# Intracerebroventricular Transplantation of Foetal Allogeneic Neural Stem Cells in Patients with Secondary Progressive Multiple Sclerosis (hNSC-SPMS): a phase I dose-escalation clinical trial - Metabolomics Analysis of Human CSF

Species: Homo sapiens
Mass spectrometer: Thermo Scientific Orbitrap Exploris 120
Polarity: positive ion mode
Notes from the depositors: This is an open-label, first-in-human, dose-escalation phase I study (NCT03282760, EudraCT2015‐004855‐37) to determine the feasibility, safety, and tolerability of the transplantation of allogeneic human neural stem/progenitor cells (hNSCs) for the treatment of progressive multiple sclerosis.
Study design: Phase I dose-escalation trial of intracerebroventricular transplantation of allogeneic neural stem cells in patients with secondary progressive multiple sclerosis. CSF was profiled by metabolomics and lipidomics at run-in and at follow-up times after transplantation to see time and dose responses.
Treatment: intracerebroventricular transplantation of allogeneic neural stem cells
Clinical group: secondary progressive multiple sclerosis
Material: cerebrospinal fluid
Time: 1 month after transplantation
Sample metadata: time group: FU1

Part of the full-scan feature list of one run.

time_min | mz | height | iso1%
1.97 | 242.1751 | 4.2e5 | -
1.97 | 73.0468 | 2.6e5 | -
1.97 | 91.0575 | 2.4e5 | -
1.97 | 520.3401 | 2.0e5 | 29
1.97 | 273.1672 | 1.7e5 | -
1.97 | 287.1464 | 1.4e5 | -
1.97 | 223.1302 | 1.2e5 | -
1.97 | 131.0888 | 1.1e5 | -
1.97 | 243.1592 | 6.4e4 | -
1.98 | 249.1097 | 2.1e5 | -
1.98 | 111.0806 | 9.3e4 | -
1.98 | 219.0992 | 8.4e4 | -
1.98 | 153.1274 | 7.6e4 | -
1.98 | 202.0161 | 6.9e4 | -
1.98 | 152.1070 | 5.8e4 | -
1.98 | 232.1309 | 4.6e4 | -
1.98 | 211.0965 | 6.2e5 | -
1.98 | 179.0637 | 2.5e5 | -
1.98 | 217.0811 | 1.6e5 | -
1.98 | 307.1515 | 7.8e4 | -
1.98 | 277.1046 | 6.8e4 | -
1.98 | 337.1622 | 6.5e4 | -
1.98 | 119.5231 | 4.9e4 | -
1.98 | 351.1778 | 4.7e4 | -
1.98 | 113.5175 | 4.4e4 | -
1.98 | 183.0781 | 7.6e5 | -
1.98 | 230.2478 | 2.8e5 | -
1.98 | 139.0754 | 2.3e5 | -
1.98 | 320.2585 | 1.5e5 | -
1.98 | 213.1850 | 6.8e4 | -
1.98 | 309.2043 | 6.1e4 | -
1.99 | 255.1202 | 4.0e5 | -
1.99 | 350.2228 | 2.8e5 | -
1.99 | 142.1227 | 2.2e5 | -
1.99 | 376.2021 | 2.1e5 | -
1.99 | 198.1853 | 1.9e5 | -
1.99 | 154.1227 | 1.1e5 | -
1.99 | 181.1587 | 1.1e5 | -
1.99 | 129.1275 | 9.3e4 | -
1.99 | 203.0855 | 8.3e4 | -
1.99 | 280.1883 | 6.4e5 | -
1.99 | 258.2064 | 3.4e5 | -
1.99 | 156.1383 | 1.6e5 | -
1.99 | 99.0807 | 1.4e5 | -
1.99 | 201.1486 | 1.4e5 | -
1.99 | 323.1466 | 8.0e4 | -
1.99 | 310.1988 | 7.9e4 | -
1.99 | 325.1623 | 6.9e4 | -
1.99 | 256.1907 | 6.2e4 | -
2.00 | 238.1203 | 4.1e5 | -
2.00 | 161.0961 | 3.7e5 | -
2.00 | 183.1379 | 3.4e5 | -
2.00 | 389.2511 | 2.4e5 | -
2.00 | 103.9555 | 1.6e5 | -
2.00 | 165.1274 | 1.6e5 | -
2.00 | 295.1515 | 1.6e5 | -
2.00 | 272.2584 | 1.3e5 | -
2.00 | 179.1067 | 7.7e4 | -
2.00 | 245.2112 | 6.2e4 | -
2.00 | 241.1799 | 5.7e4 | -
2.00 | 405.2848 | 8.2e5 | 23
2.00 | 151.1230 | 3.6e5 | -
2.00 | 288.2534 | 2.3e5 | -
2.00 | 123.9645 | 2.3e5 | -
2.00 | 369.2636 | 1.4e5 | -
2.00 | 203.0811 | 1.4e5 | -
2.00 | 197.1172 | 5.5e4 | -
2.00 | 155.9933 | 5.0e4 | -
2.01 | 361.0796 | 4.7e5 | -
2.01 | 288.2897 | 2.3e5 | 21
2.01 | 90.0084 | 1.4e5 | -
2.01 | 230.1056 | 9.8e4 | -
2.01 | 152.0165 | 7.1e4 | -
2.01 | 250.6188 | 7.0e4 | -
2.01 | 305.1360 | 5.7e4 | -
2.01 | 171.1492 | 7.7e5 | -
2.01 | 212.1645 | 5.7e5 | -
2.01 | 628.1952 | 4.6e5 | 48
2.01 | 538.1448 | 3.3e5 | 44
2.01 | 554.1762 | 3.1e5 | 40
2.01 | 422.3114 | 2.4e5 | 26
2.01 | 544.3463 | 8.6e4 | -
2.01 | 298.2013 | 8.4e4 | -
2.01 | 443.2406 | 7.8e4 | -
2.01 | 255.1594 | 5.7e4 | -
2.01 | 704.2118 | 4.8e4 | -
2.02 | 221.1148 | 5.3e5 | 8
2.02 | 297.1671 | 1.4e5 | -
2.02 | 181.1223 | 1.2e5 | -
2.02 | 287.1829 | 7.8e4 | -
2.02 | 261.1098 | 7.0e4 | -
2.02 | 631.1923 | 6.6e4 | -
2.02 | 346.1989 | 6.3e4 | -
2.02 | 491.0504 | 5.3e4 | -
2.02 | 275.1254 | 5.2e4 | -
2.02 | 239.1280 | 4.9e4 | -
2.02 | 311.2202 | 4.7e4 | -
2.02 | 216.1595 | 4.6e4 | -
2.02 | 293.1959 | 4.7e5 | -
2.02 | 145.0760 | 4.5e5 | -
2.02 | 90.0084 | 1.4e5 | -
2.02 | 286.2741 | 1.3e5 | -
2.02 | 310.2225 | 1.1e5 | -
2.02 | 137.1074 | 1.0e5 | -
2.02 | 278.1726 | 7.9e4 | -
2.02 | 364.2096 | 6.1e4 | -
2.02 | 263.1254 | 2.8e5 | 14
2.02 | 241.1435 | 8.6e4 | -
2.02 | 246.1464 | 7.5e4 | -
2.02 | 311.1466 | 5.7e4 | -
2.02 | 319.1516 | 5.0e4 | -
2.02 | 224.1645 | 4.7e4 | -
2.03 | 130.5334 | 2.1e5 | -
2.03 | 521.1184 | 1.6e5 | -
2.03 | 433.2976 | 8.1e4 | -
2.03 | 199.1305 | 3.7e5 | -
2.03 | 306.2039 | 2.4e5 | -
2.03 | 223.0964 | 1.2e5 | -
2.03 | 258.1701 | 9.3e4 | -
2.03 | 181.0859 | 9.1e4 | -
2.03 | 271.1514 | 8.6e4 | -
2.03 | 365.1935 | 7.0e4 | -
2.03 | 358.0481 | 5.2e4 | -
2.04 | 279.0393 | 5.8e5 | -
2.04 | 227.2006 | 2.3e5 | -
2.04 | 191.1278 | 1.6e5 | -
2.04 | 267.1929 | 1.4e5 | -
2.04 | 321.1673 | 9.6e4 | -
2.04 | 253.0753 | 9.1e4 | -
2.04 | 339.1413 | 6.5e4 | -
2.04 | 778.2309 | 6.6e5 | -
2.04 | 252.1934 | 6.4e5 | -
2.04 | 415.0524 | 4.8e5 | 25
2.04 | 158.9640 | 2.8e5 | -
2.04 | 237.1457 | 1.3e5 | -
2.04 | 215.1641 | 1.2e5 | -
2.04 | 101.0599 | 1.2e5 | -
2.04 | 324.2147 | 9.6e4 | -
2.04 | 540.1416 | 8.9e4 | -
2.04 | 294.2040 | 7.8e4 | -
2.04 | 270.2064 | 6.6e4 | -
2.04 | 391.3327 | 6.0e4 | -
2.05 | 357.0492 | 2.7e5 | -
2.05 | 233.1148 | 2.0e5 | -
2.05 | 543.1004 | 1.6e5 | 36
2.05 | 338.2666 | 1.1e5 | -
2.05 | 166.0862 | 7.9e4 | -
2.05 | 193.1216 | 5.8e4 | -
2.05 | 359.0462 | 4.5e4 | -
2.05 | 284.9612 | 5.0e5 | -
2.05 | 286.9582 | 4.8e5 | -
2.05 | 313.1621 | 4.2e5 | -
2.05 | 336.2510 | 2.1e5 | -
2.05 | 258.2063 | 1.6e5 | -
2.05 | 197.1536 | 1.6e5 | -
2.05 | 179.1430 | 1.6e5 | -
2.05 | 296.2584 | 1.3e5 | -
2.05 | 447.2930 | 1.3e5 | -
2.05 | 240.1957 | 1.2e5 | -
2.05 | 243.1585 | 8.6e4 | -
2.05 | 161.1325 | 8.3e4 | -
2.05 | 522.1186 | 7.6e4 | -
2.05 | 271.1904 | 7.3e4 | -
2.05 | 191.1042 | 6.0e4 | -
2.05 | 351.2142 | 5.6e4 | -
2.05 | 141.1275 | 5.3e4 | -
2.05 | 744.1939 | 4.9e4 | -
2.06 | 209.1536 | 5.5e5 | -
2.06 | 186.1308 | 3.2e5 | -
2.06 | 294.0750 | 2.7e5 | -
2.06 | 443.1993 | 1.8e5 | -
2.06 | 151.1118 | 1.2e5 | -
2.06 | 397.3246 | 9.1e4 | -
2.06 | 433.1705 | 7.4e4 | -
2.06 | 384.8266 | 7.1e4 | -
2.06 | 703.5755 | 6.5e4 | -
2.06 | 523.1150 | 4.8e4 | -
2.06 | 143.1067 | 4.4e4 | -
2.06 | 248.1621 | 7.6e5 | -
2.06 | 228.2686 | 3.8e5 | 16
2.06 | 779.2307 | 3.0e5 | 46
2.06 | 251.1614 | 1.5e5 | -
2.06 | 255.1563 | 1.5e5 | -
2.06 | 125.0962 | 1.4e5 | -
2.06 | 426.1941 | 6.8e4 | -
2.06 | 647.1621 | 4.9e4 | -
2.06 | 133.1013 | 4.4e4 | -
2.07 | 313.2374 | 7.8e5 | 18
2.07 | 375.2118 | 4.9e5 | 20
2.07 | 302.3054 | 4.0e5 | 16
2.07 | 226.1802 | 3.5e5 | -
2.07 | 213.6005 | 2.5e5 | 23
2.07 | 511.1870 | 1.1e5 | -
2.07 | 318.3002 | 1.1e5 | -
2.07 | 185.1172 | 8.8e4 | -
2.07 | 579.1745 | 7.0e4 | -
2.07 | 411.1887 | 6.8e4 | -
2.07 | 349.1986 | 5.5e4 | -
2.07 | 200.0740 | 5.7e5 | -
2.07 | 387.2742 | 4.0e5 | 20
